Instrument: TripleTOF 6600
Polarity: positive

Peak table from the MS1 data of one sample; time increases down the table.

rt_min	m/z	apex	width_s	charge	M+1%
6.26	796.256	1.2e3	3	-	-
6.27	383.655	9.8e3	4	2	36
6.27	340.124	7.3e3	4	2	33
6.27	764.320	5.9e3	4	1	38
6.27	376.116	5.7e3	4	2	36
6.27	398.131	5.1e3	4	-	-
6.27	1048.480	3.9e3	4	3	161
6.27	254.764	3.7e3	4	3	45
6.27	266.092	3.2e3	4	3	39
6.27	255.440	3.0e3	3	3	42
6.27	786.302	2.9e3	3	-	-
6.27	528.209	2.8e3	4	1	28
6.27	476.214	2.3e3	4	1	29
6.27	559.250	2.1e3	4	1	37
6.27	317.164	2.1e3	4	2	28
6.27	780.284	1.8e3	3	-	-
6.27	348.671	1.8e3	3	2	42
6.27	266.764	1.6e3	3	-	-
6.27	486.252	1.4e3	4	-	-
6.27	637.282	1.4e3	3	-	-
6.27	637.483	1.4e3	3	-	-
6.27	353.664	1.4e3	3	2	49
6.27	245.432	1.3e3	3	-	-
6.27	267.132	1.3e3	4	-	-
6.27	332.135	1.2e3	3	-	-
6.27	256.108	1.1e3	4	-	-
6.28	786.612	6.6e3	4	2	129
6.28	411.738	2.4e3	14	-	-
6.28	796.351	2.2e3	3	-	-
6.28	792.607	1.9e3	3	-	-
6.28	792.358	1.8e3	3	2	63
6.28	800.348	1.4e3	3	2	51
6.28	792.108	1.1e3	3	1	72
6.28	800.096	1.1e3	3	2	84
6.31	571.307	3.1e3	3	2	44
6.31	400.185	1.7e3	4	-	-
6.31	496.212	1.6e3	4	2	50
6.31	627.640	1.4e3	4	3	111
6.31	497.235	1.3e3	4	-	-
6.33	181.024	5.9e3	7	-	-
